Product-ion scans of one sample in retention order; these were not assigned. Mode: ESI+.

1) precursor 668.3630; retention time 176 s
dominant at m/z 212.0858, 229.1389.
major at m/z 440.2452.
minor at m/z 70.0319, 167.0604, 183.1295, 184.0888, 195.0579, 201.1055, 213.0883, 230.1419, 309.1360, 326.1622, 343.1883, 441.2482.
trace at m/z 86.0657, 120.0542, 125.0455, 129.0769, 136.0516, 155.0592, 185.0923, 211.1270, 229.1030, 231.1449, 244.1146, 264.1211, 267.1212, 292.1173, 310.1378, 325.1772, 327.1613, 377.2113, 423.2187, 427.2495, 442.2513.

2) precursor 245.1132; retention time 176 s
dominant at m/z 120.0546, 154.0514.
major at m/z 70.0319, 98.0309, 172.0913.
minor at m/z 86.0657, 103.0258, 121.0582, 126.0528, 153.0435, 155.0541, 217.1163, 245.1136.
trace at m/z 91.0243, 93.0394, 105.0415, 111.9996, 125.0447, 126.0166, 130.0408, 131.0255, 137.0466, 148.0531, 170.0765.

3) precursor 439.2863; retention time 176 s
dominant at m/z 183.1294, 211.1268, 229.1386.
major at m/z 70.0319, 86.0656, 326.1973.
minor at m/z 98.0312, 116.0440, 120.0546, 126.0294, 129.0771, 184.1326, 212.1300, 230.1417, 324.2183, 327.2001.
trace at m/z 71.0351, 84.0501, 87.0688, 110.0437, 136.0520, 155.1319, 167.0959, 167.1335, 169.1129, 185.1438, 195.0942, 201.1048, 231.1490, 255.1557, 325.2200, 328.2092, 342.2285, 439.2858.

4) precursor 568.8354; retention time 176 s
dominant at m/z 230.0977.
major at m/z 226.1028, 468.2412.
minor at m/z 70.0318, 86.0658, 129.0771, 133.0358, 213.0697, 229.1389, 231.1005, 243.1212, 326.1973, 339.1934, 469.2450.
trace at m/z 84.0497, 115.0598, 120.0543, 136.0516, 155.0594, 183.1297, 197.1097, 198.1059, 211.1268, 214.0724, 215.1218, 227.1056, 232.1023, 327.2008, 329.1720, 340.1958, 356.2116, 360.1834, 371.1845, 440.2446, 553.3324, 567.3131.

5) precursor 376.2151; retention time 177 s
dominant at m/z 120.0544, 229.1381.
major at m/z 70.0319, 86.0657, 183.1291, 188.0511, 217.1173.
minor at m/z 84.0497, 103.0265, 110.0436, 121.0580, 129.0771, 132.0558, 143.0948, 146.0367, 159.0696, 169.1118, 170.0384, 172.0943, 187.0665, 230.1414, 263.1250, 279.1574.
trace at m/z 71.0355, 72.0475, 130.0396, 132.0766, 144.0572, 166.0650, 167.0609, 197.1090, 211.1267, 218.1198, 219.1316, 245.1127, 264.1275.

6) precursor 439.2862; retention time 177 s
dominant at m/z 183.1294, 211.1266, 229.1386.
major at m/z 70.0319, 86.0658, 116.0439, 326.1972.
minor at m/z 98.0309, 120.0546, 126.0292, 184.1327, 212.1299, 230.1417, 324.2180.
trace at m/z 71.0355, 84.0497, 87.0687, 110.0439, 117.0466, 129.0772, 136.0510, 155.1318, 167.1330, 231.1473, 255.1564, 325.2208, 327.2002, 342.2287, 439.2856.

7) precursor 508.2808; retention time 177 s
dominant at m/z 136.0513, 217.1167, 229.1387, 244.1507, 337.2140, 365.2105.
major at m/z 70.0318, 120.0545, 129.0770, 147.0898, 155.0592, 183.1296, 226.1387, 233.1126, 245.1135, 245.1539, 252.1201, 261.1095, 326.1976, 338.2173.
minor at m/z 130.0614, 137.0544, 218.1201, 230.1415, 240.1558, 249.1453, 302.1575, 304.6805, 366.2136, 399.1962, 408.1857, 426.7462, 427.2486, 454.2973, 484.2888, 508.2798.

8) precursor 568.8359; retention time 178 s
dominant at m/z 230.0977.
major at m/z 213.0695, 226.1021, 229.1388, 231.0990, 326.1972, 339.1933, 468.2415.
minor at m/z 70.0318, 86.0655, 120.0544, 129.0771, 133.0359, 183.1296, 243.1204, 327.2003, 469.2441.
trace at m/z 130.0400, 136.0516, 155.0593, 197.1098, 198.1062, 211.1261, 214.0728, 215.1219, 227.1049, 244.1167, 263.1256, 284.1270, 329.1721, 340.1954, 356.2105, 360.1833, 440.2460, 553.3325, 567.3143.

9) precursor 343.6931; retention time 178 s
dominant at m/z 70.0319, 169.0874, 214.1127, 229.1384.
major at m/z 112.0596, 120.0543, 155.0593, 157.0861, 186.1151, 197.0846, 217.1166, 311.1717.
minor at m/z 86.0655, 110.0433, 113.0446, 115.0599, 127.0614, 129.0793, 140.0577, 142.0734, 152.0591, 154.0750, 156.0578, 170.0906, 183.1295, 198.0895, 215.1153, 230.1422, 274.1418, 294.1440, 310.1871.
trace at m/z 71.0344, 139.0719, 158.0747, 172.0889, 312.1754.

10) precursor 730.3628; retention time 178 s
dominant at m/z 244.1508, 730.3619.
major at m/z 217.1167, 226.1385, 340.1235.
minor at m/z 70.0320, 120.0545, 129.0770, 147.0900, 183.1292, 218.1207, 245.1135, 245.1541, 391.2275, 459.2018, 488.2832, 489.2855.
trace at m/z 84.0498, 86.0654, 130.0613, 136.0518, 155.0591, 167.0604, 197.1094, 211.1274, 226.1030, 227.1399, 229.1387, 243.0658, 244.1154, 246.1553, 257.0818, 312.1291, 341.1261, 341.1733, 487.1992.

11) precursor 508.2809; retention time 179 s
dominant at m/z 136.0512, 217.1164, 229.1386, 244.1505, 337.2141.
major at m/z 70.0318, 120.0546, 129.0770, 147.0897, 155.0591, 183.1294, 226.1387, 230.1418, 233.1127, 245.1132, 245.1538, 252.1199, 261.1094, 326.1972, 338.2169, 365.2103.
minor at m/z 86.0657, 130.0613, 137.0544, 211.1265, 218.1196, 240.1553, 249.1450, 304.6804, 366.2136, 399.1958, 408.1852, 426.7452, 427.2486, 484.2870, 508.2817.

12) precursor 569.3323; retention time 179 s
dominant at m/z 231.0816.
major at m/z 70.0318, 226.1023, 229.1385, 230.0974, 326.1972, 339.1937, 468.2408.
minor at m/z 86.0656, 120.0544, 129.0769, 136.0513, 155.0591, 183.1296, 197.1099, 198.1059, 211.1263, 213.0697, 215.1220, 217.1163, 227.1036, 232.0846, 243.1203, 244.1505, 263.1253, 265.1044, 337.2138, 340.1945, 360.1833, 365.2100, 469.2432.
trace at m/z 115.0594, 245.1122, 440.2468, 553.3340, 567.3146.

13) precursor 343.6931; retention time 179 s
dominant at m/z 70.0317, 169.0871, 214.1127.
major at m/z 112.0596, 120.0543, 155.0593, 157.0861, 186.1155, 197.0846, 217.1168, 229.1387, 311.1717.
minor at m/z 84.0494, 86.0668, 110.0433, 115.0595, 127.0606, 129.0771, 140.0577, 142.0735, 152.0586, 154.0745, 170.0891, 183.1284, 198.0888, 215.1141, 230.1421, 274.1413, 294.1448, 310.1875.
trace at m/z 113.0444, 139.0719, 156.0585, 158.0743, 172.0881, 218.1195.

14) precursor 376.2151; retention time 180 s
dominant at m/z 120.0546, 229.1385.
major at m/z 70.0319, 86.0657, 132.0556, 159.0697, 170.0388.
minor at m/z 72.0478, 84.0497, 103.0257, 110.0441, 121.0578, 129.0772, 130.0402, 166.0644, 169.0547, 171.0700, 183.1294, 185.1451, 187.0670, 216.0960, 217.1171, 230.1426, 263.1252.
trace at m/z 84.0133, 143.0937, 144.0571, 156.0554, 160.0717, 172.0951, 183.0940, 199.0684, 231.1001, 233.1483, 245.1137, 279.1573.

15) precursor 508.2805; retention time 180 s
dominant at m/z 120.0546, 136.0512, 183.1298, 217.1165, 229.1386, 244.1505, 337.2137.
major at m/z 70.0319, 86.0655, 129.0772, 147.0895, 155.0593, 226.1383, 233.1129, 245.1141, 252.1199, 261.1094, 326.1978, 338.2169, 365.2102.
minor at m/z 84.0497, 110.0438, 127.0616, 137.0540, 201.1043, 211.1260, 218.1203, 230.1424, 233.1489, 240.1550, 245.1539, 304.6811, 366.2125, 399.1958, 426.7453, 484.2884.

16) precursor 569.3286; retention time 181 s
dominant at m/z 231.0816.
major at m/z 70.0321, 129.0768, 136.0515, 183.1294, 217.1165, 226.1026, 229.1386, 230.0977, 243.1192, 244.1501, 265.1046, 326.1972, 337.2139, 339.1933, 468.2412.
minor at m/z 86.0658, 120.0544, 155.0595, 186.1043, 197.1099, 198.1072, 201.1056, 211.1268, 215.1218, 230.1416, 232.0850, 245.1139, 247.0938, 252.1199, 263.1259, 356.2114, 360.1831, 365.2098, 426.7456, 469.2447.

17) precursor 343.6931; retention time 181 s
dominant at m/z 70.0320, 169.0870, 214.1129, 229.1387.
major at m/z 86.0657, 110.0441, 112.0600, 120.0546, 129.0773, 155.0597, 186.1149, 197.0846, 217.1162, 311.1706.
minor at m/z 71.0353, 84.0500, 115.0586, 127.0609, 140.0583, 142.0743, 143.0935, 152.0589, 154.0753, 156.0587, 157.0864, 170.0897, 172.0886, 183.0711, 183.1296, 198.0857, 215.1153, 230.1412, 274.1413, 294.1439, 310.1860, 312.1743.

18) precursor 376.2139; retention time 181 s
dominant at m/z 120.0545.
major at m/z 70.0319, 136.0515, 169.1120, 229.1384.
minor at m/z 72.0476, 84.0135, 84.0497, 86.0656, 103.0262, 110.0440, 121.0576, 129.0768, 130.0392, 132.0563, 159.0699, 166.0658, 170.0388, 183.1290, 187.0666, 197.1092, 217.1161, 230.1420, 233.1138, 261.1098, 263.1249, 342.1716.
trace at m/z 91.0238, 132.0764, 137.0514, 144.0567, 171.0701, 216.0952, 219.1307, 231.1078, 245.1124.

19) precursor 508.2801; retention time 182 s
dominant at m/z 120.0545, 136.0513, 183.1293, 211.1267, 229.1384, 326.1966.
major at m/z 70.0318, 86.0655, 110.0438, 116.0438, 129.0773, 155.0593, 157.1114, 185.1084, 217.1161, 233.1130, 244.1505, 247.0962, 261.1092, 282.1696, 337.2135.
minor at m/z 84.0494, 147.0897, 184.1331, 197.1103, 201.1039, 212.1300, 215.1221, 226.1388, 230.1412, 233.1494, 245.1140, 252.1197, 327.1991, 365.2104, 392.2108.

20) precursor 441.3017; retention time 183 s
dominant at m/z 120.0545, 183.1295, 211.1261, 229.1386.
major at m/z 70.0319, 86.0654, 110.0435, 129.0772, 136.0511, 169.1126, 197.1097, 326.1960, 342.2291.
minor at m/z 72.0481, 84.0499, 98.0303, 116.0439, 121.0574, 126.0289, 155.0954, 159.0684, 166.0649, 170.1149, 173.1084, 183.0928, 184.1319, 185.1436, 188.0514, 199.1620, 207.0955, 212.1281, 230.1423, 231.1535, 245.1710, 327.2015, 328.2108.

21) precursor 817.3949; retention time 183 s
dominant at m/z 263.1256, 326.1605, 560.2696, 588.3029, 727.2199.
major at m/z 129.0776, 166.0640, 169.1126, 197.1103, 211.1270, 226.1027, 229.1384, 244.1149, 332.1506, 360.1832, 392.1736, 397.1999, 431.2233, 468.2400, 629.2437, 630.2473, 680.3970, 728.2226, 808.4948, 814.4501, 815.4449.
minor at m/z 120.0545, 136.0516, 183.1296, 259.0798, 341.1725, 482.1832, 489.2328, 532.2744, 581.3293, 751.3687.

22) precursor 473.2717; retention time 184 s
dominant at m/z 229.1386.
major at m/z 70.0318, 120.0546, 217.1165, 230.1414.
minor at m/z 86.0659, 127.0612, 129.0773, 155.0595, 183.1294, 218.1198, 245.1134, 263.1259.
trace at m/z 71.0350, 84.0499, 110.0440, 121.0573, 130.0398, 132.0773, 136.0520, 143.0941, 156.0581, 159.0697, 167.0614, 169.1121, 184.1323, 197.1098, 201.1054, 211.1269, 226.1387, 231.1426, 246.1159, 360.1849, 376.2160, 410.2458, 467.2684.

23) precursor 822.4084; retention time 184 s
dominant at m/z 263.1255, 326.1613.
major at m/z 166.0649, 169.1127, 197.1104, 327.1648, 332.1506, 397.2023, 560.2692, 588.3019.
minor at m/z 70.0319, 86.0656, 120.0545, 129.0772, 136.0515, 155.0590, 170.1157, 183.1301, 198.1125, 207.0958, 209.0743, 211.1272, 229.1396, 235.0925, 244.1135, 264.1292, 298.1642, 341.1725, 374.1638, 392.1747, 398.2040, 431.2233, 532.2741, 561.2722, 589.3049, 822.4107.

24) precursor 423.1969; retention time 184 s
dominant at m/z 120.0544, 188.0513.
major at m/z 129.0770, 146.0367, 191.0990.
minor at m/z 70.0322, 84.0497, 86.0657, 110.0435, 121.0571, 132.0559, 144.0571, 156.0545, 159.0699, 177.0814, 189.0550, 205.0793.
trace at m/z 103.0259, 112.0604, 118.0391, 130.0397, 130.0609, 136.0522, 147.0406, 155.0611, 160.0707, 169.1122, 170.0391, 171.0538, 183.1288, 192.1013, 201.1066, 226.1039, 235.1000, 244.1136, 352.1531.

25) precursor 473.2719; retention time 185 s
dominant at m/z 229.1386.
major at m/z 70.0319, 120.0546, 217.1166, 230.1417.
minor at m/z 86.0655, 110.0442, 129.0766, 155.0595, 167.0604, 183.1295, 218.1189, 245.1136, 263.1260.
trace at m/z 84.0503, 112.0594, 116.0440, 121.0586, 127.0608, 132.0555, 132.0773, 136.0516, 143.0943, 155.0954, 156.0571, 159.0689, 169.1121, 184.1330, 197.1091, 201.1066, 211.1278, 226.1400, 231.1425, 302.1401, 376.2146, 410.2434.

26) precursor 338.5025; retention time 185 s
dominant at m/z 110.0439, 244.1502.
major at m/z 70.0318, 84.0493, 120.0546, 129.0767, 130.0613, 147.0895.
minor at m/z 84.0129, 86.0661, 115.0596, 130.0396, 139.0992, 155.0697, 156.0547, 168.0931, 183.0719, 184.0883, 217.1153, 226.1108, 226.1395, 231.1064, 240.1155, 245.1532, 248.1371, 249.1164, 266.1484, 274.1401, 313.1756.
trace at m/z 102.0277, 104.0252, 111.0465, 175.0821, 205.0800, 245.1143, 296.1493.

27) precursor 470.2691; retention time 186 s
dominant at m/z 229.1386.
major at m/z 217.1167.
minor at m/z 70.0320, 86.0659, 120.0545, 167.0603, 183.1298, 230.1415, 245.1135, 376.2155.
trace at m/z 84.0496, 104.0255, 110.0439, 121.0577, 127.0611, 129.0773, 132.0776, 136.0515, 143.0938, 155.0592, 159.0698, 166.0658, 169.1128, 188.0519, 197.1086, 201.1053, 211.1268, 218.1201, 226.1385, 229.1061, 263.1256, 302.1394, 342.1905, 360.1838, 410.2415, 467.2669.

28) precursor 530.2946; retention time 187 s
dominant at m/z 229.1384.
major at m/z 127.0612, 155.0590, 230.1416.
minor at m/z 70.0318, 120.0543, 156.0618, 183.1294, 217.1163, 284.1268, 302.1386.
trace at m/z 86.0654, 128.0641, 231.1442, 245.1131, 256.1299, 274.1416, 285.1296, 303.1409, 371.2003, 376.2148, 399.1955, 530.2932.

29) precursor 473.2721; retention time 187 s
dominant at m/z 229.1386.
major at m/z 70.0319, 86.0659, 120.0544, 183.1294, 217.1166, 230.1419.
minor at m/z 84.0496, 110.0438, 116.0434, 127.0606, 129.0767, 136.0510, 155.0587, 155.0955, 159.0694, 167.0605, 169.1127, 197.1098, 201.1047, 211.1264, 218.1208, 245.1131, 263.1261, 376.2141.
trace at m/z 71.0346, 115.0598, 141.0791, 143.0941, 156.0557, 166.0653, 183.0934, 184.1322, 185.1450, 226.1380, 279.1562.

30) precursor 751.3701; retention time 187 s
dominant at m/z 120.0546, 169.1120, 197.1099, 229.1384, 233.1132, 261.1094, 263.1249, 326.1610, 489.2299, 751.3688.
major at m/z 70.0320, 86.0657, 129.0773, 136.0509, 155.0591, 166.0646, 171.0556, 183.1297, 209.0751, 211.1268, 215.1219, 217.1165, 226.1019, 229.1022, 230.1414, 244.1140, 244.1500, 245.1135, 264.1275, 342.1732, 360.1823, 427.2500, 461.2362, 490.2346, 748.3575.
minor at m/z 212.0865.

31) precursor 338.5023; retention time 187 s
dominant at m/z 110.0437.
major at m/z 70.0322, 84.0496, 120.0545, 129.0768, 130.0611, 147.0898, 217.1150, 244.1499.
minor at m/z 84.0128, 86.0659, 93.0148, 111.0469, 116.0433, 139.0981, 141.0790, 155.0700, 168.0914, 169.0758, 181.1169, 182.0894, 184.0870, 203.0984, 209.1121, 211.0890, 226.1108, 226.1390, 231.1071, 240.1173, 245.1131, 245.1518, 248.1364, 249.1199, 266.1479, 296.1483, 313.1754.

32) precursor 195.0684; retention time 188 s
dominant at m/z 138.0422.
major at m/z 110.0438, 123.0164, 195.0684.
minor at m/z 83.0296, 109.0127.
trace at m/z 69.0111, 70.0315, 81.0133, 82.0218, 98.0315, 100.0476, 105.0165, 124.0172, 135.0423, 139.0444, 140.0447, 150.9447, 153.0413, 154.0497.

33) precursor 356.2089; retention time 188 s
dominant at m/z 86.0656, 197.1099.
major at m/z 84.0131, 120.0544, 129.0768, 132.0771.
minor at m/z 70.0313, 84.0496, 87.0684, 110.0436, 112.0596, 129.0414, 130.0409, 141.0426, 152.0845, 153.0804, 156.0551, 159.0699, 170.0404, 195.1296, 198.1108, 199.0693.
trace at m/z 113.0445, 115.0597, 116.0436, 121.0556, 127.0618, 136.0511, 141.0784, 144.0566, 155.0584, 183.1292, 199.1650, 211.1009, 231.1079, 232.1098.

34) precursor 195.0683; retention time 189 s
dominant at m/z 138.0419.
major at m/z 110.0432, 123.0173, 195.0688.
minor at m/z 83.0298, 109.0124, 154.0499.
trace at m/z 69.0108, 70.0322, 98.0306, 105.0157, 111.0279, 124.0863, 136.0503, 139.0449, 150.9442.

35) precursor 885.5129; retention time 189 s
dominant at m/z 229.1388.
major at m/z 530.2944.
minor at m/z 120.0547, 127.0614, 155.0591, 230.1421, 302.1387, 376.2149, 399.1957, 427.2496, 531.2979.
trace at m/z 70.0322, 86.0656, 129.0770, 136.0510, 156.0607, 183.1297, 197.1102, 211.1275, 217.1162, 244.1141, 245.1140, 263.1252, 274.1406, 284.1265, 303.1423, 326.1953, 341.1733, 344.1721, 360.1822, 371.1977, 377.2172, 532.2985, 588.3031, 882.5052, 883.4832.

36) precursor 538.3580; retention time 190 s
dominant at m/z 183.1294, 211.1265, 229.1385.
major at m/z 70.0316, 120.0543, 215.1215, 230.1417.
minor at m/z 86.0655, 110.0437, 129.0774, 136.0507, 155.0594, 169.1124, 184.1320, 197.1101, 212.1290, 310.2009, 328.2119, 495.2683, 538.3570.
trace at m/z 72.0480, 84.0500, 98.0306, 126.0294, 141.0784, 159.0697, 183.0989, 201.1051, 217.1175, 226.1020, 229.1052, 244.1148, 245.1122, 263.1256, 292.1907, 425.2701.

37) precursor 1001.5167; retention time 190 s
dominant at m/z 1001.5151.
major at m/z 229.1389, 337.2133, 365.2105, 594.3236, 595.3218, 772.4050.
minor at m/z 120.0543, 155.0589, 183.1302, 211.1275, 230.0985, 233.1128, 244.1146, 245.1140, 252.1210, 261.1088, 341.1725, 360.1829, 366.2122, 408.1876, 427.2502, 440.2447, 484.2865, 512.2837, 530.2941, 531.2996, 562.2634, 577.2975, 741.3970, 742.3893, 744.4119, 773.4088, 984.4908, 998.5413, 999.5306.

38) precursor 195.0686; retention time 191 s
dominant at m/z 138.0419.
major at m/z 110.0435, 123.0171, 195.0686.
minor at m/z 83.0298, 109.0119.
trace at m/z 69.0110, 70.0309, 81.0124, 98.0303, 105.0164, 111.0280, 124.0851, 135.0414, 136.0265, 139.0442, 154.0498.

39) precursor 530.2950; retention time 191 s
dominant at m/z 155.0591, 229.1386.
major at m/z 70.0318, 127.0612, 230.1417.
minor at m/z 120.0545, 156.0616, 183.1296, 217.1171, 284.1266, 302.1391.
trace at m/z 84.0499, 86.0656, 110.0443, 116.0440, 121.0585, 128.0641, 129.0771, 132.0764, 136.0514, 143.0949, 159.0704, 169.1122, 197.1103, 201.1054, 211.1269, 226.1384, 231.1452, 245.1134, 256.1295, 274.1416, 285.1284, 371.2014, 376.2160, 399.1955.

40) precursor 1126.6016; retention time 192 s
dominant at m/z 1126.6007.
major at m/z 337.2142, 365.2107, 608.3773.
minor at m/z 244.1510, 366.2134, 372.1479, 519.2220, 609.3772, 673.2991.
trace at m/z 70.0315, 155.0585, 183.1294, 217.1169, 226.1397, 229.1393, 245.1141, 245.1548, 252.1204, 338.2184, 373.1516, 399.1961, 400.2005, 427.2488, 454.2984, 491.2240, 511.3209, 520.2230, 581.3426, 610.3505, 610.3774, 674.3023, 852.5005, 853.5065, 855.4452, 883.4407.

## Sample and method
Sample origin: Paenibacillus
Instrument: impact HD
Sample: medium: Nutrient Broth; material: bacterial culture extract; treatment: no additive; time: 48 h
Title: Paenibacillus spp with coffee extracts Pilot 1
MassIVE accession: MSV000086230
